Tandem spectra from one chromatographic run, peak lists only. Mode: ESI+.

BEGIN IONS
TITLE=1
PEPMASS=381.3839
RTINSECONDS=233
149.0218 2
149.1338 4
167.1373 5
176.1489 2
190.9612 6
205.1972 5
251.0124 4
254.2460 6
278.9807 3
296.9690 5
301.2895 15
310.3071 12
319.2989 61
321.2932 6
336.3289 100
337.0524 5
338.2506 5
338.3377 16
381.3828 91
END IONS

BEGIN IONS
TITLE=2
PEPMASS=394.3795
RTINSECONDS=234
59.0625 100
71.0857 6
149.0217 20
150.0254 10
151.0292 15
152.0312 5
195.1219 8
208.9626 9
268.1417 4
277.0017 6
278.9760 6
301.2865 8
310.3078 9
319.3016 12
336.3271 37
338.3331 14
381.1273 3
381.2472 5
381.2982 21
381.3216 5
381.3826 48
394.3795 31
END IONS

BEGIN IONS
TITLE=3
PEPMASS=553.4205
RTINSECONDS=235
59.0618 8
184.0727 17
283.1997 3
349.3539 2
361.3686 2
379.3612 5
421.3732 16
431.3551 10
449.3620 3
477.3831 9
495.3600 3
512.2969 9
512.4099 28
540.3265 3
540.3443 6
540.4308 100
553.4128 52
END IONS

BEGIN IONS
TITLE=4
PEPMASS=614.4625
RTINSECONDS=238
133.0634 3
133.0863 1
177.0905 43
184.0715 2
414.2695 2
415.2328 7
453.3340 4
461.3693 1
478.3661 3
496.3407 8
496.3739 11
496.4264 2
555.1633 5
555.3472 3
569.3771 1
596.4307 1
597.4672 1
612.4966 2
614.4629 100
END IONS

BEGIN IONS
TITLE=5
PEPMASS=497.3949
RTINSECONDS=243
59.0621 35
184.0738 13
229.0020 4
284.1798 3
415.2735 2
435.1657 4
436.1638 5
460.3825 5
478.2186 3
478.3058 5
478.3296 4
478.3514 7
478.3883 100
478.4514 2
497.3903 55
END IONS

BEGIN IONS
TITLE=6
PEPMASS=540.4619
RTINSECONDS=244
102.1277 30
177.1081 4
184.0746 7
186.0857 4
327.2006 20
409.3228 10
430.3963 23
484.3772 5
484.4005 10
509.4087 5
526.3085 5
526.3434 3
526.3674 22
526.3969 23
526.4195 9
526.4478 100
END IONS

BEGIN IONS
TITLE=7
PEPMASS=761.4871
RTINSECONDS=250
179.1063 7
184.0727 5
203.1435 2
219.1741 100
391.2795 2
429.3735 2
436.3412 3
444.3848 3
462.4016 3
464.3713 3
603.4483 2
632.3348 3
701.4055 4
744.4571 8
761.4861 95
END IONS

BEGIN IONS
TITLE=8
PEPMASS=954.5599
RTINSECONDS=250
179.1040 2
184.0725 1
219.1740 59
391.2883 2
632.3388 1
701.4047 3
744.4464 2
761.4854 66
761.5906 10
951.5219 3
954.5602 100
END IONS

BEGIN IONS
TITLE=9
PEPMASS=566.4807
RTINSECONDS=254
88.1126 8
135.1160 6
147.1161 4
149.1317 4
163.1508 3
175.1492 2
184.0734 3
203.1753 2
235.2421 2
243.2227 5
287.2791 3
369.3503 100
369.3795 5
419.3442 4
479.3846 4
506.3337 5
507.2479 17
566.4791 45
END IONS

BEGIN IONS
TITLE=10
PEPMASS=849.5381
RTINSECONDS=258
163.1111 3
184.0719 3
219.1738 6
514.2202 4
608.2623 24
664.3213 7
720.3889 3
766.4189 14
771.0589 2
773.5240 100
849.5379 89
END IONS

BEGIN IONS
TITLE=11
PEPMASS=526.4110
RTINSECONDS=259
133.0655 15
133.0823 3
177.0899 100
238.2252 3
327.1832 28
333.2573 3
336.3204 9
350.2374 4
350.3440 94
509.4115 3
END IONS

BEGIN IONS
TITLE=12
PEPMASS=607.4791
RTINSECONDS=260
104.1063 4
124.0060 2
125.0001 2
184.0734 28
185.0771 6
335.2443 2
352.2548 5
353.2545 3
397.3677 4
543.3434 48
562.4257 6
580.4330 64
589.4550 16
602.4183 100
602.5132 3
605.4911 3
END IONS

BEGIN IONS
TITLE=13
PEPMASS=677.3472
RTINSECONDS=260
59.0615 3
184.0731 8
185.0773 2
335.2469 2
543.3390 4
558.1719 5
580.4385 8
589.4506 9
602.4200 11
607.4555 92
616.1773 9
617.1806 100
677.3469 24
END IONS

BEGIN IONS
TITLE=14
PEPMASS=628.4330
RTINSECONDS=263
133.0639 1
177.0902 10
184.0724 3
334.2390 2
352.2519 2
374.2347 1
415.2330 2
423.3831 2
485.3410 2
569.3567 20
588.4481 6
606.4504 52
610.4444 3
611.4255 4
628.4413 100
END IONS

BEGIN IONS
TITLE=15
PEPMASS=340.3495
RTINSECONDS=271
135.1161 3
149.1308 3
163.1474 3
212.2018 2
219.2076 2
296.3305 3
303.3045 14
305.3109 5
320.3323 3
321.3146 17
323.3198 8
338.3408 100
340.3481 74
END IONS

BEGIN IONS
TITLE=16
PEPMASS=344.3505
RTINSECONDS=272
153.0676 1
270.2673 1
303.3099 4
305.3097 3
321.3162 4
323.3235 6
327.0763 7
338.3417 22
340.3485 34
344.3492 100
END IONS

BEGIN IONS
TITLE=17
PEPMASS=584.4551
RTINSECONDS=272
177.0899 15
334.2397 10
344.3501 11
352.2563 9
360.3223 100
523.4588 3
541.4575 6
558.4512 9
559.4728 18
576.4615 11
576.5031 2
584.4548 20
END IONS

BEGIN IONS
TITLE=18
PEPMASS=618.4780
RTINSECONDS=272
177.0903 21
334.2387 15
344.3503 6
352.2494 12
360.3235 100
541.4708 3
559.4732 24
576.4706 14
576.4901 4
584.4225 2
584.4558 27
600.4755 5
600.4934 5
618.4712 16
END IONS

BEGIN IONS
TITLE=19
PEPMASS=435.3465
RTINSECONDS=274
125.0603 3
153.0533 7
179.1056 2
281.1739 3
295.1925 4
305.2122 3
309.2056 4
323.2238 5
337.2387 3
351.2514 4
361.3269 100
365.2693 4
379.2897 4
417.3405 4
418.1621 12
435.3478 43
END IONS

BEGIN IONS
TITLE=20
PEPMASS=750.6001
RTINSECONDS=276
184.0725 4
360.3251 2
413.2665 100
673.5276 13
750.6006 18
END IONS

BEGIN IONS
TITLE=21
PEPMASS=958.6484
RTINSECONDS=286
335.1774 2
509.1844 9
565.2476 10
621.3107 100
719.2787 16
737.2910 8
779.3346 4
958.6463 44
END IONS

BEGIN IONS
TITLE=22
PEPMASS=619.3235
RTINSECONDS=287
184.0729 17
397.3793 5
453.1207 3
454.1239 2
509.1871 9
510.1907 5
565.2522 6
565.2803 2
566.2589 9
566.4550 14
576.4471 5
592.5539 4
594.4508 100
END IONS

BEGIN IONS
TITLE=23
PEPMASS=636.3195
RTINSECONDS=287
184.0718 5
397.3865 7
411.3692 3
509.1868 8
510.1918 14
565.2511 12
566.2531 14
566.4474 17
576.4357 13
594.4521 100
594.5065 2
619.2404 3
621.3032 4
END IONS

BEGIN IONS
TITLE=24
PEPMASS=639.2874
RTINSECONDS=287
223.0526 6
224.0558 3
271.2064 4
272.2101 5
279.1157 7
280.1191 6
335.1785 7
336.1824 9
453.1248 8
454.1288 11
509.1870 22
510.1900 37
565.2505 11
566.2524 43
620.3279 3
621.3134 13
622.3146 100
623.3610 4
623.7375 3
623.9442 6
624.1385 4
624.3253 3
END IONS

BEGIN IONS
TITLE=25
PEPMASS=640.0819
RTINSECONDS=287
223.0525 3
279.1151 2
280.1189 2
336.1815 3
454.1280 5
455.1309 3
509.1873 3
510.1914 15
511.1940 17
566.2537 7
567.2567 16
622.3170 19
623.3188 100
END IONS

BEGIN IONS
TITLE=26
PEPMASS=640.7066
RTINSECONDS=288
223.0520 2
280.1185 2
336.1817 3
337.1842 2
454.1275 4
455.1303 5
510.1907 11
511.1938 23
566.2532 4
567.2564 19
622.3144 3
623.3177 100
624.3248 8
END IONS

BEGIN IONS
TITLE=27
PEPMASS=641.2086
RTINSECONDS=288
223.0517 2
280.1185 2
336.1812 2
454.1275 3
455.1306 5
510.1880 7
511.1923 17
512.1947 12
567.2544 9
568.2571 12
623.3184 25
624.3218 100
END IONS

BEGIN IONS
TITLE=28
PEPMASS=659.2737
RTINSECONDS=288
224.0576 2
336.1791 2
455.1328 6
456.1339 5
510.1890 5
511.1925 13
512.1936 19
567.2524 6
568.2584 15
623.3165 10
624.3184 100
641.3462 13
659.2672 71
END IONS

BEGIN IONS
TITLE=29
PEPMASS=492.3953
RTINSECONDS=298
59.0630 3
60.0829 4
101.1076 2
102.1283 100
149.0231 6
175.1134 2
251.0465 22
307.1100 30
325.2172 4
363.1723 58
388.0395 2
391.2852 4
397.3106 2
415.0936 2
419.2341 41
423.2275 4
447.3713 3
457.3839 5
474.4755 2
475.1839 3
475.3014 76
479.2943 4
END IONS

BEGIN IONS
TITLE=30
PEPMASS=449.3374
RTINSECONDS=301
59.0618 100
289.2863 2
385.3529 3
417.3748 10
427.3544 5
427.3836 2
431.3969 2
445.3265 2
445.3674 44
449.3409 63
END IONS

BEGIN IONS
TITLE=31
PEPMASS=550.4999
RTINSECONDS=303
88.0748 4
88.1134 40
88.1248 7
184.0751 5
319.1956 4
383.3669 7
391.2902 9
403.3814 4
433.3285 6
436.3555 10
438.2043 3
441.2976 23
441.3154 12
445.3579 4
478.2560 3
478.3331 3
478.3558 5
478.3906 100
478.4441 7
490.2629 9
508.2549 2
509.3150 10
END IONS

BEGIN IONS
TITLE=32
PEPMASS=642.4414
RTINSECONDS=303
184.0730 42
550.4813 3
590.4487 6
591.4861 6
601.4420 3
608.3664 3
608.4649 100
608.5157 3
625.4092 29
642.4431 13
END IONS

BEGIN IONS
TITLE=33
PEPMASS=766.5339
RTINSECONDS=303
184.0700 13
307.3243 6
308.2947 100
326.3041 4
361.2711 9
385.3020 9
413.2684 49
478.3894 3
581.5334 4
590.4608 5
591.4907 8
601.4498 5
608.4681 83
625.3193 8
625.4018 31
625.4334 4
625.4565 5
642.4423 19
642.4715 23
643.2969 8
679.1093 4
748.5236 12
END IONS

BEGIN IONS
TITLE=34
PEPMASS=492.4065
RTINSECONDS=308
60.0823 4
102.1271 100
149.0320 4
251.0465 15
307.1089 25
363.1668 24
363.1860 7
391.2840 19
419.2131 4
419.2381 18
425.2736 4
425.3388 41
425.3676 4
428.3783 6
475.3004 36
492.4022 41
END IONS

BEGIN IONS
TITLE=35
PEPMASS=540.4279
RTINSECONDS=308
88.1086 2
133.0871 3
249.1799 6
251.0492 16
307.1096 25
327.2066 7
363.1707 48
391.2882 16
419.2410 15
425.3156 3
425.3390 47
447.3538 8
475.2943 68
492.3255 5
492.3678 8
492.4034 17
492.4258 5
492.4515 8
523.4314 8
535.3529 6
540.4249 100
END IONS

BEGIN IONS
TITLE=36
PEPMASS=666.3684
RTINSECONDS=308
271.2037 2
279.1136 3
335.1759 2
363.1719 2
433.1533 3
453.1220 2
509.1825 12
540.4243 9
565.2473 6
608.4668 6
621.3116 84
666.3695 100
END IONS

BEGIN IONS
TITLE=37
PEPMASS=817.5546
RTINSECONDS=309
163.1101 4
184.0732 61
219.1740 9
470.2304 3
576.2704 7
616.1786 7
632.3336 13
657.5264 3
675.5439 100
688.3967 31
744.4547 8
799.5703 3
800.5275 3
END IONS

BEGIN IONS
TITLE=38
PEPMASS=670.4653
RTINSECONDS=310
119.0849 26
119.1016 4
239.2358 11
279.0907 4
307.3056 3
314.9996 5
385.2775 3
385.2967 21
385.3502 8
399.3619 3
417.3678 6
427.3603 9
445.2700 5
445.3692 100
501.3600 17
519.3616 25
653.3561 4
653.3856 4
653.4297 13
653.4568 24
653.4805 12
670.4716 24
END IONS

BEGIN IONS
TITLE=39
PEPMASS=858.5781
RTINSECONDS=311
59.0628 4
184.0726 8
283.0196 2
599.4999 2
673.5179 15
697.5297 3
758.5697 2
780.5529 4
798.5659 11
800.5811 21
816.4761 1
816.5774 69
858.5765 100
END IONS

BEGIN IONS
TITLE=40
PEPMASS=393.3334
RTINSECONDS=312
57.0722 2
71.0865 9
72.0905 9
149.0233 87
150.0261 100
151.0278 45
167.0302 8
167.0434 5
168.0362 25
169.0367 8
280.1595 6
281.1668 6
353.2226 11
353.2638 7
353.3354 7
353.3591 51
393.3323 75
END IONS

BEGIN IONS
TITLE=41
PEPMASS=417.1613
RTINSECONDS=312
57.0706 2
147.1168 11
149.0214 35
150.0240 30
150.0332 20
151.0287 24
159.0771 3
168.0396 6
169.0376 1
211.0847 5
279.1222 29
281.1632 4
305.0297 2
319.3112 4
353.3590 65
361.0964 4
393.1513 5
393.2940 23
393.3328 36
417.1604 100
END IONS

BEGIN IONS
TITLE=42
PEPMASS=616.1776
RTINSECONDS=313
184.0737 15
590.4538 8
599.5034 2
608.4650 100
616.1804 16
END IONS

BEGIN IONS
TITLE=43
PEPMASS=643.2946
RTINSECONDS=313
184.0737 3
557.1608 9
590.4579 6
599.5026 4
608.4647 100
616.1772 49
616.4951 2
643.2925 23
END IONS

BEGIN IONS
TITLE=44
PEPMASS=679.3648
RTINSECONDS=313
59.0617 19
356.0714 3
498.1487 2
531.3861 2
557.1637 9
590.4496 5
590.4707 4
599.4938 3
608.4654 100
616.1795 39
619.1702 3
643.2097 3
643.2902 66
643.4328 6
643.5322 5
679.3641 87
END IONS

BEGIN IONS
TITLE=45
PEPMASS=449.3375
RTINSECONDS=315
59.0619 100
157.1022 3
181.1014 2
197.1296 2
383.3299 73
383.4041 4
449.3394 31
END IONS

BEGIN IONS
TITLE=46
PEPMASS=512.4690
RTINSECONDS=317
85.0294 2
301.1391 10
327.2029 4
413.2673 100
413.3806 3
512.4658 43
END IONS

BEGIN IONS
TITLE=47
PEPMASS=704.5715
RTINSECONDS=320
124.9978 2
184.0722 36
185.0750 18
186.0770 12
187.0814 3
262.2519 1
265.2604 1
339.2921 5
350.3412 1
352.3602 8
625.4761 1
625.5187 32
626.3677 1
686.5587 2
701.5653 2
704.5698 100
END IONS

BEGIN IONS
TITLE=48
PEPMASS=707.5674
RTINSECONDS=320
184.0730 20
185.0768 7
186.0773 5
339.2906 2
352.3558 3
524.4986 11
585.1799 2
625.5183 10
648.4960 20
704.5695 72
707.5666 100
END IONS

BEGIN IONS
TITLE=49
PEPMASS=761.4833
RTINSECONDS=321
163.1100 3
184.0728 37
185.0762 4
219.1739 53
519.1971 2
524.5072 9
631.3315 4
632.3315 19
648.4919 12
664.4627 3
665.4688 5
688.3950 15
703.5685 21
704.5782 8
707.5670 33
710.5339 3
723.5446 6
724.5396 3
728.5256 100
744.4465 4
744.4648 7
761.4899 40
END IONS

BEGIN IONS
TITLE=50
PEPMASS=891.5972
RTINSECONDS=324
219.1732 9
362.1703 2
564.3459 6
601.5204 100
743.4531 3
772.5512 7
799.5180 12
861.5466 13
878.5773 19
891.5840 37
END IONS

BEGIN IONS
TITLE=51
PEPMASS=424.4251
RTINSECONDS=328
59.0620 37
89.0595 3
340.3583 91
340.3805 4
340.3912 5
371.3358 7
388.2601 9
388.3543 100
424.4244 18
END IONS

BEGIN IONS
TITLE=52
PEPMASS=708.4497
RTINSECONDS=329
88.1119 5
184.0728 3
385.3001 8
469.3652 9
515.3674 3
519.3787 2
521.1464 4
533.3880 4
594.1649 3
616.1622 2
653.4442 61
656.1541 6
656.1733 11
656.2004 7
670.4705 16
670.4962 7
675.4231 28
675.4672 5
698.1669 5
698.1978 2
698.4296 6
698.4998 100
END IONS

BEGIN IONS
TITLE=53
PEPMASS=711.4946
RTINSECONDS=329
59.0627 10
146.9812 4
469.3666 4
488.4862 4
506.4901 3
528.4765 74
651.1582 3
652.4709 100
653.4484 34
656.1863 7
675.4205 8
698.1850 4
698.5041 39
708.4193 21
708.4583 8
708.4835 5
708.5757 7
END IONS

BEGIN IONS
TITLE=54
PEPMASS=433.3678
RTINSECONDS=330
127.0759 2
137.0955 2
149.0958 4
163.1119 4
165.0905 24
175.1124 2
177.0891 5
177.1281 2
191.1078 5
205.1233 5
219.1383 2
233.1531 3
401.3399 3
411.3638 3
429.3738 100
433.3679 12
END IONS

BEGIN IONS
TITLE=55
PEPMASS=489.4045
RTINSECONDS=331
59.0625 26
125.0565 7
141.0005 6
167.0708 16
177.0905 8
307.3011 33
363.3245 21
365.2979 12
373.3447 7
391.3492 43
401.3344 19
419.3556 100
429.3723 52
429.3948 14
433.3689 75
437.3663 19
453.3344 21
453.3922 18
461.3661 33
478.3978 15
479.3840 89
489.4064 74
END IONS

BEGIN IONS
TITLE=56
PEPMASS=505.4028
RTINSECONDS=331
59.0628 31
149.0251 8
165.0910 10
177.0896 3
191.1051 3
205.1225 3
219.1414 3
251.0494 4
363.1711 16
401.3513 4
419.2248 7
419.3564 6
429.3727 100
433.3721 16
447.3474 13
461.3699 3
479.3846 11
489.3991 10
489.4225 3
492.4375 97
492.4850 3
505.4060 18
END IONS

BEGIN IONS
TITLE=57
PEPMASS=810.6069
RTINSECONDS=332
184.0732 28
576.5029 2
619.4679 8
625.5187 9
689.5570 4
743.4550 9
752.5308 2
778.5408 84
784.6087 3
802.5390 92
802.6451 6
810.5996 100
END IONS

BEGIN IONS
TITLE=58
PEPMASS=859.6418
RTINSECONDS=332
184.0731 6
413.2679 100
469.3311 5
469.3664 15
625.5219 6
778.5430 16
802.5359 14
810.5183 4
810.6013 42
859.6451 33
END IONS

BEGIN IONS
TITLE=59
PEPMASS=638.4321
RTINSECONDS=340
88.1137 20
223.0481 4
279.1089 3
335.1750 8
453.1239 11
509.1713 4
509.1886 28
565.2567 11
621.3115 100
638.4365 62
END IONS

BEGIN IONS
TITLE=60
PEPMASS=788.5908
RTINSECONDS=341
184.0731 61
569.4556 8
693.4451 8
709.4093 3
709.4314 3
719.5732 5
719.5975 3
730.5409 100
752.5218 51
758.5720 54
768.5002 17
768.5571 87
788.6000 45
END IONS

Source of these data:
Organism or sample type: Mus musculus
Preparation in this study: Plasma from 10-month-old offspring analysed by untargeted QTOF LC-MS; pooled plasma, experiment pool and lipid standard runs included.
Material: plasma
Time: 10 months
Treatment: maternal Western high-fat diet, no BPA
Data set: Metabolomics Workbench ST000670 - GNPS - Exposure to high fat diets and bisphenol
